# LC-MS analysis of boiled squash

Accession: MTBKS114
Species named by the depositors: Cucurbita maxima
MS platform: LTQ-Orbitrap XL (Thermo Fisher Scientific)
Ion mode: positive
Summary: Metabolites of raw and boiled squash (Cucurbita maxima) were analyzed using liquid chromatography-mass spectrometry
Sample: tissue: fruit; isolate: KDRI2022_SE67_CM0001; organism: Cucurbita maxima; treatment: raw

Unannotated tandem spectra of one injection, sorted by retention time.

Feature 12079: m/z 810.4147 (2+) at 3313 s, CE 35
(666.033,144)
(679.954,518)
(722.579,135)
(727.653,58)
(736.508,999)
(787.858,121)
(788.500,67)
(793.525,56)
(801.653,63)
(1065.393,88)
(1164.401,197)
(1165.578,105)
(1221.500,91)
(1222.581,51)

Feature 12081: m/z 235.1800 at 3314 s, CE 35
(86.033,999)
(87.040,55)

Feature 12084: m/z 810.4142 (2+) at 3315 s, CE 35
(665.800,126)
(679.924,601)
(722.397,107)
(736.476,999)
(787.975,204)
(793.037,87)
(802.067,47)
(994.413,62)
(1065.458,106)
(1164.462,245)
(1165.636,60)
(1221.461,124)
(1222.600,43)

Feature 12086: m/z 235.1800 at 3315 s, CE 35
(86.037,999)
(87.057,53)

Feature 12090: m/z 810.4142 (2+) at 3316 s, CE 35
(665.924,124)
(679.792,437)
(680.431,154)
(722.377,95)
(727.709,41)
(736.482,999)
(787.857,120)
(788.466,54)
(793.376,44)
(801.687,68)
(994.357,42)
(1065.436,89)
(1164.484,245)
(1165.530,71)
(1221.550,112)

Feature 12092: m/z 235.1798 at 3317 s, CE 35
(86.040,999)
(87.027,45)

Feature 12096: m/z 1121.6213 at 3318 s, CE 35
(509.236,45)
(843.396,999)

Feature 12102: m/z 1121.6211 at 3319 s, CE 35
(509.235,43)
(843.356,999)

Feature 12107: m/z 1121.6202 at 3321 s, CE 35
(509.211,50)
(843.416,999)
(844.437,360)
(845.414,46)
(1065.589,330)
(1105.654,90)

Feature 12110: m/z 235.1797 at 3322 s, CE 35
(86.004,999)
(87.020,50)

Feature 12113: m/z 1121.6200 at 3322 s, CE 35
(509.176,52)
(843.398,999)
(844.465,370)
(1065.547,440)
(1105.612,102)

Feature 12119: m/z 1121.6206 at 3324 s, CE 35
(509.168,52)
(843.430,999)
(844.429,341)
(845.433,60)
(994.582,46)
(1065.578,468)
(1105.608,126)

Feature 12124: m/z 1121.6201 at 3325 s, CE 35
(509.174,62)
(843.466,999)
(844.408,337)
(845.385,44)
(1065.577,445)
(1105.692,100)

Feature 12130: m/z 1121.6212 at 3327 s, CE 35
(509.275,51)
(843.416,999)
(844.458,383)
(845.423,45)
(1065.602,440)
(1105.655,113)

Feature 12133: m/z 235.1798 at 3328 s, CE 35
(86.028,999)
(87.087,48)

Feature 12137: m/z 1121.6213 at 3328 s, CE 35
(843.422,999)

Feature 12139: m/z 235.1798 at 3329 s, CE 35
(86.029,999)
(87.012,52)

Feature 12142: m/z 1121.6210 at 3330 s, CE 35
(509.226,55)
(843.392,999)
(844.436,386)
(845.386,62)
(994.625,42)
(1065.563,500)
(1105.662,122)

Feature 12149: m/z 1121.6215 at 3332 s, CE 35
(509.193,43)
(843.393,999)

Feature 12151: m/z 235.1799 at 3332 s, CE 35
(86.020,999)
(87.013,52)

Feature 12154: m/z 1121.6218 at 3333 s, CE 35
(509.212,48)
(843.361,999)

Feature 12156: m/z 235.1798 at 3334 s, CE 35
(85.994,999)
(87.012,53)

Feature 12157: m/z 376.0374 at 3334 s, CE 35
(307.916,999)
(308.938,75)

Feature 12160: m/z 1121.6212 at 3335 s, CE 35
(509.219,42)
(843.396,999)

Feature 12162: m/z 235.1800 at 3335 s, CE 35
(86.039,999)
(87.059,50)

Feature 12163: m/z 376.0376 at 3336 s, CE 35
(307.946,999)
(308.920,78)

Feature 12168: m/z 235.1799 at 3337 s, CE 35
(86.027,999)
(87.071,58)

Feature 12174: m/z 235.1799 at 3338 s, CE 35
(86.007,999)
(87.113,54)

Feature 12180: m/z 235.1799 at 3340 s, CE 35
(86.055,999)
(87.110,46)

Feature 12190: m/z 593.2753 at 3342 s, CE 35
(533.372,999)
(534.353,386)
